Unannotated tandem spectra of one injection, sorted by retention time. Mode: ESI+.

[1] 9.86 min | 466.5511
87.031   56.7 | 183.213   56.7 | 187.100   75.7 | 205.053   86.5 | 205.189   73.0 | 283.052   91.9 | 299.082   54.1 | 299.121   70.2 | 407.245   43.2 | 410.187   75.7 | 414.417   62.2 | 421.364   100.0 | 424.361   45.9 | 449.350   86.5 | 451.264   48.6 | 451.360   70.2 | 455.292   78.4 | 458.828   59.5 | 464.369   51.3 | 464.485   51.3

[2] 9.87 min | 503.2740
91.053   19.6 | 167.162   29.5 | 214.161   25.0 | 253.273   33.0 | 280.267   32.1 | 287.234   25.0 | 343.170   23.2 | 347.207   17.0 | 357.213   24.1 | 368.256   27.7 | 399.231   20.5 | 411.264   37.5 | 418.991   33.9 | 457.273   14.3 | 458.282   41.1 | 459.241   25.9 | 500.472   14.3 | 501.286   23.2 | 501.339   45.5 | 501.377   100.0 | 501.468   23.2

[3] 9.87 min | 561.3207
124.085   21.4 | 142.127   6.0 | 165.089   7.9 | 187.060   9.0 | 231.122   4.7 | 281.302   5.6 | 282.258   6.2 | 299.302   6.6 | 310.311   4.7 | 311.286   6.4 | 319.221   5.1 | 436.361   6.4 | 515.312   19.2 | 516.531   6.4 | 525.477   6.4 | 547.331   4.9 | 558.552   8.1 | 559.337   17.5 | 559.381   77.8 | 559.511   20.9 | 559.558   4.9 | 561.323   100.0

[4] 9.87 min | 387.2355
127.043   25.5 | 168.080   23.6 | 188.106   26.4 | 269.999   17.9 | 299.137   17.9 | 329.103   36.8 | 341.208   17.9 | 382.931   16.0 | 385.254   100.0 | 385.297   20.8

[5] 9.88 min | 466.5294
116.993   3.7 | 154.086   4.1 | 227.945   3.2 | 277.124   2.2 | 382.998   6.7 | 404.225   3.4 | 407.181   3.5 | 421.352   2.2 | 423.336   3.8 | 446.224   2.5 | 464.206   2.7 | 464.429   5.2 | 464.511   2.4 | 466.534   100.0

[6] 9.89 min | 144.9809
116.973   3.3 | 121.966   100.0 | 131.963   21.1 | 144.980   25.9

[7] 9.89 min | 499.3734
87.044   37.8 | 133.024   30.8 | 134.029   9.0 | 215.125   8.1 | 238.164   10.2 | 377.743   11.6 | 399.227   7.8 | 411.266   10.2 | 434.981   11.0 | 437.209   14.0 | 443.282   7.8 | 457.274   14.5 | 457.342   15.1 | 458.328   10.5 | 459.337   11.9 | 480.390   8.1 | 481.311   8.7 | 485.353   9.6 | 496.576   12.5 | 497.244   12.5 | 497.600   9.6 | 499.371   100.0

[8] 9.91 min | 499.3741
87.041   12.9 | 113.132   5.8 | 133.022   21.3 | 133.088   8.4 | 203.129   19.9 | 204.128   7.6 | 253.259   7.9 | 261.146   12.9 | 284.180   6.8 | 391.310   7.9 | 392.056   6.0 | 435.370   7.1 | 442.807   10.0 | 453.312   13.6 | 457.287   6.0 | 457.353   7.1 | 483.314   12.6 | 496.574   11.5 | 497.236   13.6 | 497.315   12.6 | 497.476   8.9 | 499.369   100.0

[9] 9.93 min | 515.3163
133.083   48.1 | 191.079   37.0 | 255.223   48.1 | 280.197   70.3 | 329.209   48.1 | 370.224   29.6 | 467.356   37.0 | 469.319   61.1 | 469.351   40.7 | 471.315   40.7 | 493.977   46.3 | 495.915   42.6 | 497.112   35.2 | 510.404   48.1 | 512.416   35.2 | 512.523   35.2 | 513.342   100.0 | 513.389   64.8 | 513.463   37.0 | 513.499   40.7

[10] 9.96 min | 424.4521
90.974   4.5 | 200.189   3.5 | 291.112   3.7 | 322.128   4.3 | 377.329   3.3 | 405.331   6.3 | 407.275   3.5 | 421.918   3.9 | 422.343   9.3 | 422.425   3.5 | 424.456   100.0

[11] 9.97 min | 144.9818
121.966   100.0 | 131.961   12.8 | 144.982   30.6

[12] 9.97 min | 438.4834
87.042   9.5 | 98.984   100.0 | 100.990   15.6 | 203.124   7.4 | 238.744   5.7 | 269.192   13.8 | 352.395   7.8 | 422.432   11.0 | 434.999   5.7 | 436.387   5.7

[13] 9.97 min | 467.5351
115.076   6.9 | 133.086   6.1 | 405.250   4.8 | 421.787   8.2 | 425.280   9.2 | 464.423   8.9 | 464.478   6.1 | 467.537   100.0

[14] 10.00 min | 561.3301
195.031   5.1 | 202.876   5.9 | 233.114   4.2 | 264.271   5.1 | 299.132   3.8 | 310.309   3.7 | 316.296   3.8 | 358.196   3.4 | 404.230   4.3 | 415.226   4.2 | 429.283   4.0 | 457.283   3.4 | 470.309   3.2 | 485.547   4.0 | 514.382   3.4 | 515.273   3.4 | 515.324   5.4 | 516.308   4.0 | 559.375   43.8 | 559.459   4.6 | 559.521   8.9 | 561.326   100.0

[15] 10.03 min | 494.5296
80.048   48.9 | 98.982   51.1 | 158.969   55.5 | 190.087   82.2 | 253.105   53.3 | 253.810   51.1 | 268.112   75.5 | 269.299   68.9 | 280.869   64.4 | 290.788   77.8 | 316.788   48.9 | 365.302   42.2 | 377.188   42.2 | 430.364   57.7 | 436.356   73.3 | 481.187   53.3 | 489.818   77.8 | 491.374   46.7 | 491.493   100.0 | 492.481   42.2 | 492.537   71.1 | 492.660   57.7

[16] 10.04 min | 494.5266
87.043   66.7 | 98.989   100.0 | 123.118   89.7 | 151.151   71.8 | 173.085   71.8 | 187.160   61.5 | 225.110   76.9 | 242.269   74.4 | 269.812   48.7 | 270.282   71.8 | 280.302   48.7 | 324.325   56.4 | 336.806   59.0 | 393.256   56.4 | 437.137   74.4 | 489.807   61.5 | 491.310   59.0 | 491.497   79.5 | 492.429   53.8 | 492.486   71.8 | 492.514   53.8

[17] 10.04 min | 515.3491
95.086   4.8 | 113.059   7.1 | 129.069   6.1 | 165.116   7.7 | 173.107   7.4 | 190.904   8.5 | 221.116   6.6 | 262.248   9.0 | 300.290   8.5 | 326.064   6.3 | 326.337   5.8 | 363.361   10.1 | 427.272   5.3 | 430.405   7.4 | 469.322   9.5 | 470.350   4.5 | 487.320   7.9 | 512.503   4.5 | 513.344   7.7 | 513.526   11.9 | 515.354   100.0

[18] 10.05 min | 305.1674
303.141   100.0

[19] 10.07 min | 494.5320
99.077   7.5 | 149.091   7.8 | 175.150   9.2 | 190.897   10.0 | 242.284   6.2 | 255.101   8.4 | 267.169   5.9 | 282.808   4.6 | 317.836   4.8 | 404.304   5.1 | 421.007   5.1 | 426.803   6.5 | 436.333   4.8 | 436.368   5.1 | 440.851   9.4 | 453.327   5.1 | 475.319   7.5 | 477.880   11.1 | 490.814   5.4 | 492.280   5.1 | 492.434   7.8 | 494.532   100.0

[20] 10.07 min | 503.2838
97.103   5.5 | 133.080   4.4 | 158.188   6.2 | 217.197   4.0 | 234.823   5.6 | 278.288   4.2 | 293.073   4.0 | 319.179   5.6 | 350.271   7.5 | 363.660   7.5 | 413.793   5.6 | 433.002   6.0 | 435.189   4.2 | 457.280   18.6 | 462.418   4.6 | 481.677   6.0 | 488.674   4.4 | 500.379   4.2 | 500.506   4.7 | 501.349   9.7 | 501.519   5.5 | 503.280   100.0

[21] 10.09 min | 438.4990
87.046   2.4 | 98.984   16.4 | 99.114   2.4 | 116.994   5.0 | 145.085   2.7 | 189.094   2.6 | 209.080   1.5 | 213.829   1.8 | 235.736   2.0 | 333.025   2.4 | 397.800   2.7 | 415.943   3.1 | 421.315   2.5 | 434.133   1.4 | 436.364   1.5 | 436.451   2.7 | 438.504   100.0

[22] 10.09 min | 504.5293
85.104   38.7 | 142.156   29.3 | 253.265   54.7 | 259.970   30.7 | 277.101   48.0 | 279.271   46.7 | 297.301   41.3 | 298.311   34.7 | 310.999   37.3 | 321.118   36.0 | 373.371   49.3 | 387.243   29.3 | 404.234   32.0 | 447.301   42.6 | 457.278   69.3 | 459.294   32.0 | 461.975   46.7 | 473.712   46.7 | 486.898   37.3 | 502.366   100.0 | 502.455   45.3 | 502.574   44.0

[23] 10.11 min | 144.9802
121.966   100.0 | 123.964   6.8 | 131.960   13.5 | 144.983   39.2

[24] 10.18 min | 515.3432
133.023   25.3 | 133.088   20.9 | 151.034   35.2 | 256.264   31.9 | 283.261   22.0 | 312.304   33.0 | 336.801   22.0 | 469.326   25.3 | 473.266   17.6 | 479.301   25.3 | 496.999   34.1 | 501.545   37.4 | 512.481   18.7 | 513.314   23.1 | 513.387   100.0 | 513.499   26.4

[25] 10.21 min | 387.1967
122.981   25.3 | 245.213   24.1 | 341.193   51.7 | 385.256   100.0

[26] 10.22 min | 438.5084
87.045   3.5 | 98.983   24.2 | 100.986   2.7 | 116.996   2.9 | 133.083   2.2 | 140.144   2.0 | 145.087   2.3 | 156.027   2.1 | 184.133   1.9 | 221.128   1.6 | 253.102   2.1 | 267.174   2.2 | 301.137   1.9 | 326.167   2.3 | 423.337   1.7 | 435.985   2.2 | 436.198   2.0 | 436.406   2.4 | 438.504   100.0

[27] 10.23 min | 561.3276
125.080   4.1 | 166.050   5.6 | 176.982   7.2 | 237.014   5.8 | 270.921   6.3 | 296.083   4.3 | 309.195   4.3 | 312.285   4.1 | 377.170   5.2 | 457.272   8.5 | 469.312   5.0 | 500.394   4.6 | 515.229   4.1 | 515.284   6.1 | 515.325   8.3 | 516.310   6.1 | 528.505   3.9 | 534.345   3.2 | 558.326   5.0 | 559.385   83.1 | 559.521   21.0 | 561.326   100.0

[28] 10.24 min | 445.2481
165.092   8.1 | 179.151   7.4 | 211.098   5.1 | 295.173   4.3 | 326.989   10.4 | 341.192   10.2 | 345.953   7.4 | 399.240   13.0 | 442.175   4.3 | 442.303   4.6 | 443.261   12.7 | 443.293   13.2 | 443.331   18.1 | 443.470   4.3 | 445.242   100.0

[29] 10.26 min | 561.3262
181.086   3.5 | 229.217   3.7 | 245.120   6.4 | 284.268   4.7 | 354.937   3.7 | 368.172   5.3 | 403.668   4.0 | 415.080   4.4 | 415.225   4.9 | 437.460   4.6 | 500.585   4.0 | 515.331   15.0 | 528.900   2.4 | 546.540   4.7 | 547.346   3.5 | 547.527   3.8 | 558.037   3.8 | 559.141   2.6 | 559.384   56.8 | 559.519   15.4 | 561.325   100.0

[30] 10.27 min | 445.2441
85.076   41.9 | 105.942   20.9 | 162.125   33.7 | 191.176   30.2 | 306.267   31.4 | 372.965   23.3 | 399.232   81.4 | 440.520   33.7 | 443.155   32.6 | 443.293   89.5 | 443.337   100.0

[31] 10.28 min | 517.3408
136.063   7.7 | 155.976   9.2 | 166.155   11.3 | 399.320   4.8 | 453.940   7.7 | 454.435   7.1 | 456.813   5.4 | 470.318   6.8 | 479.311   9.5 | 503.303   6.0 | 514.336   8.3 | 515.355   100.0 | 517.340   24.1

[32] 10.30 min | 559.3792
87.045   14.4 | 145.094   8.1 | 160.118   6.9 | 257.196   8.7 | 263.186   6.9 | 283.273   8.1 | 284.264   13.2 | 311.291   10.8 | 312.299   12.9 | 313.303   8.7 | 329.241   10.2 | 491.351   7.8 | 493.126   6.6 | 512.836   7.2 | 515.315   12.6 | 516.969   6.6 | 546.564   10.2 | 556.350   6.6 | 556.524   11.4 | 557.375   18.3 | 557.544   16.8 | 559.383   100.0

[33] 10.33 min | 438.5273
87.047   32.5 | 98.985   100.0 | 175.136   27.3 | 186.224   32.5 | 206.056   29.9 | 242.284   57.2 | 294.883   29.9 | 309.367   28.6 | 359.278   24.7 | 379.250   24.7 | 394.994   28.6 | 395.215   28.6 | 397.019   39.0 | 436.080   28.6 | 436.360   26.0

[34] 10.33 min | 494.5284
87.044   5.1 | 90.975   4.5 | 98.979   3.8 | 102.089   6.9 | 115.967   4.7 | 131.083   4.0 | 160.070   3.8 | 270.282   4.0 | 270.314   3.8 | 274.799   4.0 | 323.067   5.1 | 373.187   5.5 | 426.789   5.1 | 454.331   4.9 | 457.343   4.9 | 478.432   4.9 | 480.498   4.3 | 488.800   5.9 | 491.106   4.7 | 491.258   5.9 | 492.510   32.2 | 494.535   100.0

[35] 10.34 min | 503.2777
113.057   10.3 | 119.087   5.3 | 204.133   7.3 | 226.256   7.3 | 284.269   4.7 | 294.223   6.4 | 324.141   8.9 | 359.215   5.0 | 365.129   5.0 | 401.201   5.6 | 411.272   4.7 | 427.725   8.9 | 457.274   15.1 | 458.280   8.1 | 500.364   7.0 | 500.446   5.3 | 501.350   7.3 | 501.503   10.6 | 503.284   100.0

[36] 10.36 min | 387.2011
91.054   8.6 | 220.959   5.1 | 261.101   5.3 | 266.274   11.5 | 304.984   12.7 | 341.197   6.6 | 385.254   33.3 | 387.199   100.0

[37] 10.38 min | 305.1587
169.077   9.5 | 178.993   6.3 | 200.034   14.2 | 244.881   6.9 | 252.908   7.3 | 300.273   7.6 | 305.155   100.0

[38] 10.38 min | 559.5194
87.044   39.1 | 203.134   17.3 | 209.152   12.0 | 218.922   8.9 | 274.246   9.3 | 283.262   23.6 | 295.147   12.4 | 311.293   21.3 | 319.213   10.2 | 328.723   21.3 | 494.988   10.2 | 503.347   13.8 | 511.402   9.3 | 515.316   20.5 | 532.366   9.3 | 556.206   11.1 | 556.315   9.3 | 556.357   10.2 | 556.544   12.4 | 557.405   23.6 | 557.491   20.5 | 559.522   100.0

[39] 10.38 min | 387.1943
134.088   5.1 | 177.006   8.7 | 223.007   7.4 | 243.280   8.0 | 252.872   5.4 | 341.191   15.1 | 346.977   10.9 | 385.256   38.1 | 385.302   13.1 | 387.197   100.0

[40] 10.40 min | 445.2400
80.948   8.4 | 178.107   7.5 | 191.032   6.9 | 248.079   9.0 | 253.191   5.4 | 336.122   12.3 | 341.190   6.0 | 353.230   5.7 | 372.174   4.8 | 390.165   8.7 | 399.241   8.1 | 442.268   11.1 | 442.367   6.9 | 442.440   4.8 | 443.296   35.0 | 443.336   30.2 | 443.730   6.0 | 445.237   100.0

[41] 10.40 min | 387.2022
80.947   19.8 | 243.129   17.4 | 283.156   11.4 | 296.324   16.2 | 304.981   19.2 | 320.953   17.4 | 340.356   15.6 | 341.194   46.1 | 343.918   14.4 | 371.212   20.4 | 372.232   12.6 | 385.254   100.0 | 385.292   46.1

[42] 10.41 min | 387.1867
283.147   19.0 | 318.995   16.5 | 330.215   25.6 | 340.335   17.4 | 341.119   24.0 | 342.197   23.1 | 360.131   17.4 | 371.217   24.8 | 385.253   100.0 | 385.299   23.1

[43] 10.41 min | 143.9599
117.981   5.3 | 121.966   100.0 | 127.979   8.6 | 131.959   36.2 | 143.960   6.2

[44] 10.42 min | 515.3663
89.061   51.2 | 123.118   58.5 | 197.002   53.6 | 300.288   65.9 | 305.796   46.3 | 354.331   58.5 | 431.353   58.5 | 445.245   48.8 | 446.970   51.2 | 448.047   53.6 | 479.316   63.4 | 503.200   100.0 | 513.331   48.8 | 513.428   65.9 | 513.542   51.2

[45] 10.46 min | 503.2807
109.102   6.0 | 183.105   6.9 | 263.990   3.6 | 267.263   3.9 | 283.255   4.3 | 311.287   4.5 | 313.022   5.2 | 346.237   6.2 | 368.291   4.9 | 399.214   4.3 | 411.276   9.9 | 415.220   6.4 | 436.965   4.1 | 457.292   8.6 | 501.338   16.6 | 501.408   3.2 | 503.282   100.0

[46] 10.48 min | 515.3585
126.054   4.6 | 191.094   5.0 | 247.085   7.9 | 269.185   7.3 | 270.278   4.0 | 310.170   3.8 | 368.294   6.3 | 396.175   4.0 | 418.241   5.2 | 433.243   7.7 | 448.285   4.6 | 470.337   4.4 | 475.026   4.0 | 478.337   4.6 | 483.278   6.1 | 485.830   3.6 | 499.033   3.6 | 501.509   6.1 | 512.396   7.5 | 512.489   9.8 | 512.526   5.6 | 515.354   100.0

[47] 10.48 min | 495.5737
87.043   7.3 | 108.863   9.2 | 117.960   11.6 | 181.085   7.9 | 187.141   6.9 | 218.143   10.6 | 242.282   6.6 | 270.300   13.2 | 297.816   7.3 | 349.858   11.9 | 377.196   5.3 | 381.807   6.3 | 439.239   11.2 | 440.252   7.3 | 486.227   5.6 | 492.515   21.8 | 493.086   8.2 | 493.137   6.3 | 493.226   11.9 | 493.786   9.9 | 495.569   100.0

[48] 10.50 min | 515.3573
81.030   4.0 | 87.048   8.1 | 138.064   5.7 | 247.204   5.5 | 257.271   4.8 | 272.254   5.0 | 411.276   4.8 | 479.316   6.0 | 512.319   5.2 | 512.513   4.3 | 513.256   4.3 | 513.341   6.2 | 513.366   5.7 | 515.353   100.0

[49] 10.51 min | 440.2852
87.041   3.5 | 379.225   3.5 | 395.269   3.9 | 422.289   3.6 | 437.236   9.0 | 438.234   10.8 | 438.501   100.0

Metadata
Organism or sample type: Homo sapiens
Mass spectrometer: maXis
Study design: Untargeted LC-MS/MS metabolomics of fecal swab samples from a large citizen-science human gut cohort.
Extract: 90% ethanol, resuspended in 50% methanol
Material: feces
Project: AmericanGut3K dataset
